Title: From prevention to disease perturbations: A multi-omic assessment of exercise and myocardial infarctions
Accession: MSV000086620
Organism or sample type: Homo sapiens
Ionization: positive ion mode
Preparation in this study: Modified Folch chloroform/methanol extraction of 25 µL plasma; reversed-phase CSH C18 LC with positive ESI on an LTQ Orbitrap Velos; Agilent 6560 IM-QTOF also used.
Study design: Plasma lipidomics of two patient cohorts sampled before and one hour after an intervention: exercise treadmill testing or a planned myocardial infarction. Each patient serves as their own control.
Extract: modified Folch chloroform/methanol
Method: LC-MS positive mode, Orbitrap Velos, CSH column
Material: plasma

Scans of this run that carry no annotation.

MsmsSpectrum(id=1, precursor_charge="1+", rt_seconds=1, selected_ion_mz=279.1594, mz_values=np.array([149.0233, 229.9231, 239.9208, 156.9478, 220.8888, 220.9725, 261.2218, 109.1023, 260.8644, 260.8486]), intensity_values=np.array([100, 11, 7, 5, 4, 3, 3, 3, 2, 2]))

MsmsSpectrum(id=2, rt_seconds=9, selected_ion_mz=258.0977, mz_values=np.array([241.2234, 240.1758, 202.2312, 183.9496, 215.9622, 131.0967, 242.0912, 169.1637, 217.0229, 223.1142, 172.9487, 197.9876, 190.1693]), intensity_values=np.array([100, 30, 18, 16, 15, 14, 13, 12, 8, 6, 6, 6, 3]))

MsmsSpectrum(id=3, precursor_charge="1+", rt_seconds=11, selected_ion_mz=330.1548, mz_values=np.array([211.1314, 244.9543, 313.0223, 186.0126, 269.8224, 311.9886, 321.2176, 270.9299, 288.1890, 272.1959, 302.9237, 248.0127, 251.1436, 301.1152, 216.9478, 295.3300, 257.9954, 169.1730, 259.1390, 298.0522, 253.9763, 72.9263, 255.2252, 252.0797, 273.0115, 200.1034, 158.9984, 226.1704]), intensity_values=np.array([100, 69, 66, 51, 51, 50, 39, 34, 28, 24, 20, 18, 18, 17, 15, 13, 11, 11, 10, 10, 9, 9, 9, 9, 9, 8, 8, 8]))

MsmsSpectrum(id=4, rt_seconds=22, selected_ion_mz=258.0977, mz_values=np.array([241.1816, 240.1617, 226.1190, 223.1275, 217.0088, 201.1794, 222.0811, 212.0863, 214.0466, 97.0827, 184.9982, 198.2474, 230.9684, 127.0605, 134.9682, 205.1528, 197.0193, 155.1093, 87.0143, 172.9228, 117.0885, 171.1810, 241.9172]), intensity_values=np.array([100, 93, 27, 23, 21, 18, 17, 15, 13, 11, 9, 8, 8, 7, 7, 7, 6, 6, 6, 5, 4, 4, 4]))

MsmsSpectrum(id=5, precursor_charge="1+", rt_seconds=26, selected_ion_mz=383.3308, mz_values=np.array([365.1539, 284.8275, 298.9037, 163.1497, 247.2284, 267.0932, 324.7911, 157.0806, 175.0777, 271.2379, 339.0500, 243.1239, 281.1619, 366.2440, 341.9566, 145.1593, 355.2914, 322.8498, 253.0372, 337.1191, 239.2017, 323.8525, 257.2027, 347.0601, 327.2313, 231.0890, 143.0653, 128.9758]), intensity_values=np.array([100, 35, 12, 11, 11, 10, 10, 8, 8, 8, 8, 7, 7, 7, 7, 6, 6, 6, 6, 6, 6, 5, 5, 5, 5, 5, 4, 4]))

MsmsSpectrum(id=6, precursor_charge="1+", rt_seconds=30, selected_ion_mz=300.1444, mz_values=np.array([283.1260, 282.1906, 240.1090, 242.0914, 168.1007, 242.9260, 265.0751, 254.2950, 259.2684, 272.2623, 214.9821, 210.2116, 273.2255, 119.0907, 209.1460, 257.0405, 297.1631, 180.9326, 247.2602, 151.1909]), intensity_values=np.array([100, 89, 24, 21, 12, 11, 10, 9, 8, 7, 7, 5, 4, 4, 4, 4, 4, 4, 3, 3]))

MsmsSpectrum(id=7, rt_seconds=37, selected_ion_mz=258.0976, mz_values=np.array([240.1821, 237.1641, 241.1878, 223.0382, 172.1640, 197.9193, 216.9255, 220.0574, 214.8808, 185.9409, 174.0063, 238.1412, 121.1011, 171.1980, 238.8324, 165.0805]), intensity_values=np.array([100, 51, 29, 21, 21, 19, 19, 17, 16, 12, 9, 8, 8, 7, 5, 5]))

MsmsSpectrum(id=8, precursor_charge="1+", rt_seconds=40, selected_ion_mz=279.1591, mz_values=np.array([149.0233, 229.9250, 220.9718, 260.8466, 220.8866, 218.9318, 158.9031, 239.9189, 109.1003]), intensity_values=np.array([100, 5, 4, 3, 3, 3, 2, 2, 2]))

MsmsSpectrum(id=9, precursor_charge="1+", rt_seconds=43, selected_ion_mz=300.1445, mz_values=np.array([168.1272, 283.2766, 242.2286, 256.0042, 140.1603, 284.7713, 244.2408, 252.2838, 290.2668, 257.2301, 223.0811, 238.1822, 165.1827, 202.1767, 227.9358, 297.0757, 214.8436, 157.1449, 225.1558, 254.2940, 218.2726, 238.9201, 174.1036]), intensity_values=np.array([100, 88, 60, 51, 41, 34, 30, 27, 24, 22, 17, 16, 14, 14, 14, 13, 12, 12, 11, 11, 10, 9, 8]))

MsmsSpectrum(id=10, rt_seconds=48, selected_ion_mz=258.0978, mz_values=np.array([241.1422, 216.1471, 240.2126, 211.9414, 198.1240, 169.1514, 193.2297, 186.0152, 173.0976, 217.0124, 223.0168, 129.0821, 175.1554, 233.1210]), intensity_values=np.array([100, 64, 46, 29, 27, 14, 12, 11, 10, 10, 8, 8, 5, 4]))

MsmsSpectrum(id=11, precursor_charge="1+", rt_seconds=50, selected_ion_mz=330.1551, mz_values=np.array([211.0710, 186.0992, 269.8163, 313.0536, 253.0990, 311.6822, 245.0167, 165.0229, 253.9942, 258.1183, 271.3031, 256.2973, 187.0688, 287.8109, 238.3020, 207.1819, 233.2650, 128.9538, 284.2058, 175.2133, 145.0392, 267.9431, 320.9467, 251.9550, 248.1992, 169.1390, 293.2331, 245.8569]), intensity_values=np.array([100, 90, 71, 66, 63, 49, 41, 41, 38, 35, 35, 35, 32, 30, 28, 28, 26, 26, 25, 25, 24, 23, 17, 17, 16, 16, 15, 15]))

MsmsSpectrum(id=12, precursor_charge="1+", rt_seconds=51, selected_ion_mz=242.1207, mz_values=np.array([224.1813, 156.9484, 81.0020, 182.1116, 225.2241, 196.1714, 200.2076, 140.0925, 214.1378, 195.1876, 181.1356, 167.9623]), intensity_values=np.array([100, 47, 35, 34, 28, 24, 24, 15, 13, 11, 8, 6]))

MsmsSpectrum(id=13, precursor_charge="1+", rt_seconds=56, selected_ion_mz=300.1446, mz_values=np.array([283.1314, 282.1766, 241.9946, 258.1327, 230.1942, 241.0871, 228.8453, 163.1340, 255.0908, 118.9209, 187.1042, 190.0232, 254.1185, 172.1678, 253.2898, 232.2588, 244.2200, 192.0217, 135.1729, 201.1405, 156.9381, 199.1916, 132.0898, 297.1349, 164.8540, 203.1488, 145.1691, 225.0231]), intensity_values=np.array([100, 69, 39, 32, 22, 17, 15, 12, 12, 12, 10, 8, 8, 7, 7, 7, 6, 6, 6, 5, 5, 5, 5, 4, 4, 4, 4, 4]))

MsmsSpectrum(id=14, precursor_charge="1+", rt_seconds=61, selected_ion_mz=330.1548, mz_values=np.array([210.9594, 311.8971, 313.1850, 186.1611, 254.0285, 270.0872, 245.0089, 272.2991, 284.2484, 258.1414, 128.9981, 207.1653, 145.1301, 286.1394, 239.8038, 179.0048, 191.9567, 273.1402, 213.9583, 252.8925, 164.9472, 142.0958, 208.1122, 293.9972, 326.0738, 289.1508, 202.0473, 260.1367]), intensity_values=np.array([100, 73, 72, 65, 52, 48, 44, 35, 26, 22, 22, 21, 18, 17, 15, 15, 14, 13, 12, 12, 11, 10, 10, 9, 9, 9, 9, 9]))

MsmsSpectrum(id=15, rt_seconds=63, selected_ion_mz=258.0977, mz_values=np.array([240.1801, 241.1448, 197.8701, 217.0011, 223.0266, 186.1034, 221.0834, 147.1318, 200.2220, 107.1052, 222.1475, 140.9182, 239.1645, 218.0760]), intensity_values=np.array([100, 67, 32, 20, 13, 12, 11, 11, 8, 7, 7, 7, 7, 5]))

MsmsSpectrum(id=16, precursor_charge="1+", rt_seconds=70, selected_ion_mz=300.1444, mz_values=np.array([283.0742, 282.1413, 242.0033, 239.9651, 273.0040, 240.9043, 280.8428, 139.0866, 263.7791, 199.1513, 254.0733, 215.0340, 180.9559, 254.9619, 259.1072, 121.0826, 186.8931, 219.0869, 185.2277, 142.9706, 293.0933]), intensity_values=np.array([100, 44, 21, 20, 18, 18, 10, 9, 9, 9, 9, 8, 7, 7, 6, 5, 5, 4, 3, 3, 3]))

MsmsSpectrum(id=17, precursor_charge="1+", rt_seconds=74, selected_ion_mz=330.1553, mz_values=np.array([244.9944, 210.9911, 312.1404, 313.0354, 186.0406, 272.1552, 269.9448, 248.9901, 270.9319, 258.1458, 287.0455, 287.9326, 248.1027, 165.0214, 187.2399, 246.9766, 254.0399, 294.2541, 228.1743, 129.0295, 181.1670, 207.2080, 190.0663, 177.1284, 163.1158, 245.9245, 210.1950, 240.1691]), intensity_values=np.array([100, 84, 78, 52, 50, 38, 31, 26, 25, 25, 18, 17, 16, 15, 14, 14, 11, 11, 11, 9, 9, 9, 8, 8, 8, 8, 8, 7]))

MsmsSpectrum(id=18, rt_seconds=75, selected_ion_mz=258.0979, mz_values=np.array([240.1525, 241.0381, 161.0870, 212.2018, 225.1068, 217.0300, 80.9292, 214.0545, 174.1059, 175.0192, 216.0052, 146.9544, 85.1197, 223.2648, 159.0868, 136.1458, 182.1203, 197.1002, 113.0454]), intensity_values=np.array([100, 28, 21, 17, 16, 13, 13, 12, 11, 11, 9, 9, 7, 7, 7, 6, 6, 6, 5]))

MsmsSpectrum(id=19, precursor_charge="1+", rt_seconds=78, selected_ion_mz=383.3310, mz_values=np.array([365.1857, 284.9586, 323.0597, 298.8066, 247.2823, 324.9201, 366.1689, 283.0005, 159.0240, 300.9122, 225.1610, 238.9791, 157.1220, 309.0905, 297.3725, 339.1733, 324.0282, 320.3954, 257.2489, 347.0581, 263.0497, 179.1428, 327.3132, 175.0428, 321.0919, 91.1061, 213.1084, 271.2772]), intensity_values=np.array([100, 36, 21, 19, 18, 14, 11, 11, 10, 9, 9, 9, 8, 7, 6, 6, 6, 6, 6, 6, 6, 5, 5, 5, 5, 5, 5, 4]))

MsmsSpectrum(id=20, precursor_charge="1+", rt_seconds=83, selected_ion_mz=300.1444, mz_values=np.array([283.2236, 272.2713, 241.1159, 258.1142, 254.2346, 156.8283, 240.1385, 258.7172, 284.2319, 216.2600, 200.2561, 207.2498, 162.1978, 297.2071, 241.9659, 194.1006, 203.0176, 198.8559, 255.9939, 172.0081, 182.9054, 228.8216, 208.7773, 147.0290, 230.8840, 81.0744, 280.9334, 101.0650]), intensity_values=np.array([100, 60, 47, 37, 34, 25, 23, 21, 19, 18, 17, 15, 15, 14, 14, 13, 12, 12, 10, 9, 8, 7, 6, 6, 6, 5, 5, 5]))

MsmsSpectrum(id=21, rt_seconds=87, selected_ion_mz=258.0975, mz_values=np.array([241.1812, 240.0654, 186.1835, 198.9911, 214.2276, 212.8885, 56.9350, 170.1970, 128.9708, 239.0903, 212.0511, 235.9250, 225.1389, 145.1921, 209.8287, 181.0780, 198.2087, 199.8197]), intensity_values=np.array([100, 85, 52, 45, 29, 27, 19, 13, 13, 11, 11, 10, 10, 10, 9, 7, 7, 5]))

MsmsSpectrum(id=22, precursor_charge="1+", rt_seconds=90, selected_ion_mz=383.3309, mz_values=np.array([365.2426, 322.8622, 366.3115, 157.1167, 247.2808, 285.0217, 163.2134, 325.0237, 292.9433, 341.0937, 323.7239, 253.1822, 355.4034, 346.8466, 257.2678, 283.1157, 211.1153, 137.1779, 175.2264, 327.0183, 233.2950, 176.8366, 213.1122, 149.0912, 339.1455, 356.0606, 374.8709, 219.2596]), intensity_values=np.array([100, 24, 14, 13, 13, 11, 10, 9, 8, 8, 8, 6, 6, 5, 5, 5, 5, 4, 4, 4, 4, 4, 4, 3, 3, 3, 3, 3]))

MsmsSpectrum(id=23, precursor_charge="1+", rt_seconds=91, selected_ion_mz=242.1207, mz_values=np.array([224.1907, 182.0719, 225.1440, 200.8794, 156.8756, 183.1991, 199.2324, 185.0797, 143.1311]), intensity_values=np.array([100, 98, 55, 44, 30, 20, 19, 8, 6]))

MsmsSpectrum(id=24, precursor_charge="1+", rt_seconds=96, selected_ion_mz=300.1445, mz_values=np.array([239.9505, 241.0793, 283.2687, 190.1813, 203.1770, 256.1602, 204.0587, 220.0645, 242.9745, 272.0449, 242.0836, 212.0949, 254.1631, 186.1746, 168.0506, 263.9648, 215.8347, 265.2583, 107.0417, 145.1191, 219.0073, 173.1748, 143.0972, 272.7927, 298.1001, 97.0555, 280.2827, 258.2612]), intensity_values=np.array([100, 87, 66, 63, 62, 49, 47, 47, 46, 45, 41, 41, 40, 39, 35, 34, 26, 26, 24, 24, 23, 23, 21, 20, 19, 18, 17, 17]))

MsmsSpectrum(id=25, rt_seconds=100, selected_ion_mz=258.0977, mz_values=np.array([240.3000, 216.0058, 239.2279, 223.1747, 186.0351, 147.1426, 156.1734, 216.8635, 213.9835, 198.1259, 117.1559, 215.0373, 199.9517, 148.1002, 194.8295, 135.1463, 187.1681, 158.0244]), intensity_values=np.array([100, 25, 24, 18, 17, 14, 13, 10, 10, 10, 9, 7, 6, 5, 5, 4, 4, 4]))

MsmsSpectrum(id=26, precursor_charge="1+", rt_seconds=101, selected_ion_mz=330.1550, mz_values=np.array([210.9952, 312.2632, 313.0118, 186.0766, 244.8800, 270.0941, 271.2408, 272.0052, 168.9940, 256.2949, 285.9416, 237.1080, 311.2238, 253.1137, 264.2198, 284.2085, 272.8317, 294.3591, 288.2095, 247.9972, 207.1714, 259.0051, 258.1599, 164.9286, 128.8927, 182.0898, 254.0913, 106.0932]), intensity_values=np.array([100, 63, 56, 50, 48, 29, 28, 26, 24, 23, 20, 19, 17, 16, 16, 16, 16, 12, 11, 11, 10, 10, 9, 9, 9, 7, 7, 7]))

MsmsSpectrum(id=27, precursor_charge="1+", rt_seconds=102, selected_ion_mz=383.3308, mz_values=np.array([365.1715, 284.8616, 322.8739, 325.0106, 339.0319, 157.1106, 163.0712, 175.1547, 347.0397, 340.9035, 271.2780, 297.1432, 299.0685, 327.2197, 171.1468, 191.1485, 279.0643, 366.3623, 95.1178, 123.0464, 211.2662, 311.3510, 293.0494, 320.0762, 323.6936, 229.1237, 128.9606, 81.0642]), intensity_values=np.array([100, 22, 17, 12, 8, 7, 7, 7, 6, 6, 6, 5, 5, 5, 5, 4, 4, 3, 3, 3, 3, 3, 3, 3, 2, 2, 2, 2]))

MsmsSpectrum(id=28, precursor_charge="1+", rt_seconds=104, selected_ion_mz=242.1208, mz_values=np.array([182.0497, 224.2255, 182.8286, 211.9976, 93.0685, 181.1030, 201.1639, 156.9518, 167.9487, 180.0308, 225.2703, 223.1957, 197.9535]), intensity_values=np.array([100, 80, 20, 18, 15, 10, 10, 10, 8, 6, 6, 4, 4]))

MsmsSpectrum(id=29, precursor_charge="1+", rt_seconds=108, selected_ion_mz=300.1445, mz_values=np.array([283.0879, 282.1797, 240.9352, 242.0808, 218.0728, 239.9920, 222.1858, 216.0852, 242.9790, 202.2261, 255.0848, 271.0241, 156.1478, 268.0587, 183.0576, 263.9669, 272.1809, 187.1726, 231.8409, 214.9096, 226.1118, 244.0396, 201.2378, 83.0857, 228.1257]), intensity_values=np.array([100, 40, 35, 28, 23, 19, 17, 16, 11, 11, 9, 9, 9, 9, 9, 7, 6, 5, 5, 4, 4, 4, 3, 3, 3]))

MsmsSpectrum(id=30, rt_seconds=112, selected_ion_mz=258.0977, mz_values=np.array([241.2425, 240.1415, 217.0015, 216.1832, 214.0572, 215.2310, 230.2285, 161.1888, 129.0344, 222.0230, 195.0197, 213.1766, 197.8579, 158.1634, 173.0550, 200.0349, 220.2430, 186.1143, 220.9438, 155.0125, 186.9278]), intensity_values=np.array([100, 54, 39, 32, 26, 23, 19, 15, 13, 11, 11, 10, 10, 10, 9, 9, 9, 8, 7, 5, 5]))

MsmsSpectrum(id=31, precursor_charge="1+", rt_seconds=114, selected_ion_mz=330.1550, mz_values=np.array([211.0925, 244.8733, 186.1165, 313.1062, 272.0423, 312.1787, 210.2224, 271.0541, 258.1335, 150.0747, 145.1782, 250.9970, 294.3367, 311.3730, 187.1714, 251.8837, 288.9969, 295.1564, 164.8942, 269.9345, 253.1195, 254.0025, 225.1800, 259.0535, 129.0467, 267.1271, 234.2667, 131.0468]), intensity_values=np.array([100, 92, 87, 53, 46, 45, 41, 31, 27, 25, 24, 23, 23, 22, 21, 19, 17, 17, 16, 15, 15, 14, 13, 13, 11, 11, 10, 10]))

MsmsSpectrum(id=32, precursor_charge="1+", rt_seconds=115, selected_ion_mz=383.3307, mz_values=np.array([365.1837, 322.9932, 284.8456, 299.0500, 157.1229, 324.9387, 366.2084, 247.2704, 346.9443, 163.1842, 347.9442, 338.9425, 135.1635, 219.2426, 191.1751, 175.0901, 301.1416, 313.3388, 177.1528, 211.0844, 159.0632, 143.0259, 253.2735, 326.0798, 223.1719, 197.1780, 271.0416, 145.1369]), intensity_values=np.array([100, 28, 20, 18, 16, 15, 14, 13, 12, 8, 8, 7, 7, 6, 6, 6, 5, 5, 5, 4, 4, 4, 4, 4, 4, 4, 4, 4]))

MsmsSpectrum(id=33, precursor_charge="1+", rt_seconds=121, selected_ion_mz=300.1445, mz_values=np.array([283.3271, 271.0515, 239.9188, 254.0201, 168.1525, 208.1974, 144.9798, 281.2686, 242.1789, 241.0835, 263.2758, 274.0428, 134.1615, 157.0029, 270.0175, 159.1007, 214.9364, 232.1797, 108.0159, 186.2031, 135.0141, 256.0792, 228.1813, 252.1905]), intensity_values=np.array([100, 34, 27, 24, 19, 19, 18, 18, 17, 15, 14, 13, 13, 11, 11, 10, 9, 7, 7, 6, 6, 6, 5, 5]))

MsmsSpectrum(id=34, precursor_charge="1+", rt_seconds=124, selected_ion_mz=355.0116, mz_values=np.array([309.0095, 355.0136, 336.9880, 294.9458, 292.9860, 311.0779, 310.0022, 247.0587, 239.0662, 266.1099, 265.0628, 267.0941, 229.1082]), intensity_values=np.array([100, 75, 64, 63, 41, 35, 27, 13, 8, 7, 4, 4, 2]))

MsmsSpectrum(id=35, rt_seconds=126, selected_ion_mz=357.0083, mz_values=np.array([310.9926, 339.0536, 296.9823, 295.0029, 313.0134, 311.9893, 338.1003, 310.0212, 247.0521, 295.9622, 241.1252, 294.0117, 297.8921, 309.0637, 267.1200, 283.3246, 268.1202, 229.2064, 269.1452, 293.2379]), intensity_values=np.array([100, 57, 53, 42, 32, 29, 16, 16, 13, 8, 7, 4, 4, 4, 4, 3, 3, 3, 3, 2]))

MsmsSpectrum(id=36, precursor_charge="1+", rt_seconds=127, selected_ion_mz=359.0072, mz_values=np.array([312.9864, 340.9738, 298.9523, 297.0652, 311.9776, 298.0174, 315.0835, 339.1178, 340.0066, 247.1212, 296.0909, 243.0807, 229.0750, 313.9320, 295.1858, 268.7769, 252.0599, 311.2833, 299.9945, 242.1202, 317.0486]), intensity_values=np.array([100, 64, 53, 34, 19, 15, 14, 13, 13, 12, 9, 6, 4, 4, 3, 3, 2, 2, 2, 2, 2]))

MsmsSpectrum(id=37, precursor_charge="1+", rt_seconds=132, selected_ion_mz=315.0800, mz_values=np.array([315.0766, 297.0476, 287.1784, 187.1877, 255.0935, 298.0541, 257.0420, 269.0956, 296.1243, 181.9821, 271.1937, 253.2056, 254.1935, 242.2243, 256.0992, 265.2112, 185.1322, 300.1451, 247.0325, 183.1172, 195.0641, 216.1349, 283.1348, 227.1621, 241.1283]), intensity_values=np.array([100, 13, 7, 5, 5, 4, 3, 3, 3, 2, 1, 1, 1, 1, 1, 1, 1, 1, 1, 1, 1, 1, 1, 1, 1]))

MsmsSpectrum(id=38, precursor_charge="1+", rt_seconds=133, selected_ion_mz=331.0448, mz_values=np.array([287.0116, 268.9730, 313.1168, 224.9722, 298.0717, 314.1656, 299.0833, 271.0166]), intensity_values=np.array([100, 14, 9, 4, 3, 3, 2, 2]))

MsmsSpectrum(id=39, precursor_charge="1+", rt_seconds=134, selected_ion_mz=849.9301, mz_values=np.array([791.8488, 813.9606, 401.4870, 793.1152, 752.0527, 807.3789, 318.1168]), intensity_values=np.array([100, 12, 12, 5, 4, 3, 3]))

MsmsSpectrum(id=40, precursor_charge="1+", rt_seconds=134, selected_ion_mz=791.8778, mz_values=np.array([773.8159, 572.8448, 700.7415, 686.7167, 558.8121, 718.7849, 478.0072]), intensity_values=np.array([100, 18, 13, 10, 9, 6, 4]))

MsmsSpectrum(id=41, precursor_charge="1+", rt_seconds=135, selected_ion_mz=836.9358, mz_values=np.array([572.9014, 558.8856, 531.8985, 527.8663, 444.9890, 541.8829, 413.9704, 372.9678, 645.9544, 545.9144, 773.8659, 485.8329, 456.8539, 386.9838, 595.7353, 686.7978, 413.8130, 540.8751, 700.8141, 430.9735, 299.9153, 404.9939, 399.9555, 554.8915, 357.9210, 419.0102, 425.8105, 512.8800]), intensity_values=np.array([100, 91, 45, 42, 32, 29, 29, 26, 21, 20, 17, 15, 15, 14, 9, 9, 7, 6, 6, 5, 5, 4, 4, 4, 4, 3, 3, 3]))

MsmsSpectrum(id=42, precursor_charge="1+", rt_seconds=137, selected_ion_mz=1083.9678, mz_values=np.array([293.0562, 985.9772, 662.1362, 1040.2217, 718.4909, 1066.3057, 939.1478, 928.0593, 635.1414, 1009.8879, 666.9907, 770.2220, 633.2416, 675.4005]), intensity_values=np.array([100, 24, 21, 17, 16, 14, 12, 10, 8, 5, 5, 4, 4, 3]))

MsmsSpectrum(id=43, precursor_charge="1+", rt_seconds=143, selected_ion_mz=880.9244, mz_values=np.array([572.9018, 558.8857, 531.8989, 527.8666, 444.9896, 413.9705, 541.8847, 372.9681, 645.9562, 545.9152, 773.8680, 686.7994, 456.8544, 485.8336, 386.9851, 413.8118, 595.7332, 540.8763, 700.8065, 404.9921, 299.9161, 430.9734, 419.0141, 813.7990, 425.8131, 791.8627, 399.9528]), intensity_values=np.array([100, 95, 47, 38, 32, 28, 24, 21, 20, 18, 17, 12, 11, 8, 8, 8, 7, 7, 6, 4, 4, 4, 3, 3, 3, 3, 2]))

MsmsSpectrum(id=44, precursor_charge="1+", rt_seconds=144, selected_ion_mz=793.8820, mz_values=np.array([775.8573, 774.8533, 574.8779, 702.8667, 573.8825, 688.7760, 701.8500, 773.8947, 560.8951, 687.8163, 572.9290, 559.9299, 720.7761, 719.8018, 686.8331, 700.7663, 480.1394]), intensity_values=np.array([100, 15, 13, 9, 7, 6, 6, 5, 5, 4, 4, 4, 4, 3, 2, 2, 2]))

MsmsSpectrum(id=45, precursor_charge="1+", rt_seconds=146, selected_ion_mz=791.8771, mz_values=np.array([773.9226, 572.9003, 700.8016, 686.8076, 558.9200, 718.8870, 478.1173]), intensity_values=np.array([100, 20, 14, 9, 8, 4, 3]))

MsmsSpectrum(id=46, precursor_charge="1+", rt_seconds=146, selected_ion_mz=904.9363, mz_values=np.array([791.8920, 844.6481, 713.0416, 868.3892, 774.2799, 830.0445, 604.6503, 793.9702, 720.3196, 792.9011, 831.6665, 873.8402, 726.2228, 562.4496, 750.9752, 791.0330, 778.1446]), intensity_values=np.array([100, 23, 12, 10, 9, 9, 7, 7, 6, 6, 5, 5, 5, 4, 3, 3, 3]))

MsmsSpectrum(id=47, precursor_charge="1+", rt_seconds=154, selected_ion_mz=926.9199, mz_values=np.array([813.8372, 882.9406, 845.0233, 868.9202, 897.8232, 762.5659, 840.9014, 763.1728, 888.9068, 863.2559, 814.8487, 885.8420, 906.7220, 898.6671, 851.1349, 777.1069, 876.1859, 845.8372, 824.9489, 844.0327, 867.0569, 896.3220, 761.3192, 905.3650, 597.2112, 858.5914, 919.7519, 836.8423]), intensity_values=np.array([100, 52, 46, 44, 18, 16, 15, 14, 11, 11, 10, 9, 9, 8, 8, 7, 7, 6, 6, 6, 6, 6, 6, 5, 5, 5, 5, 5]))

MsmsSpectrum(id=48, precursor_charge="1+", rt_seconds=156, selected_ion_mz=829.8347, mz_values=np.array([666.0546, 665.1628, 748.0978, 680.0816, 747.1839, 761.3854, 770.2485, 772.0020, 515.0154, 762.2938, 501.0964, 516.0881, 800.9407, 679.0134, 786.2540, 785.4906, 502.0436, 598.0259, 779.0571, 791.5432, 583.9563, 671.4066, 583.0833, 811.5352, 702.0563, 807.7950, 750.0378, 764.0396]), intensity_values=np.array([100, 90, 67, 58, 35, 19, 18, 18, 16, 16, 13, 13, 12, 11, 11, 10, 9, 9, 9, 9, 8, 8, 7, 7, 7, 6, 6, 6]))

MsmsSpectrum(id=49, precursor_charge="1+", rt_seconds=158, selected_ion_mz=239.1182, mz_values=np.array([133.0991, 195.1944, 194.1793, 177.1057, 221.2668, 151.1864, 207.2257, 97.1146, 157.0868, 222.2758]), intensity_values=np.array([100, 39, 29, 21, 10, 4, 4, 3, 2, 2]))

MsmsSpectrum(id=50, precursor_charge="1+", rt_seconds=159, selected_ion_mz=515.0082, mz_values=np.array([186.9954, 268.9984, 104.9920]), intensity_values=np.array([100, 49, 32]))

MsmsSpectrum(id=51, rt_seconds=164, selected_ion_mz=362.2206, mz_values=np.array([261.0562, 298.1358, 214.0008, 319.1936, 218.0089, 168.0941, 149.0273, 150.0384, 344.1855, 184.0963]), intensity_values=np.array([100, 40, 31, 11, 9, 8, 6, 5, 4, 2]))
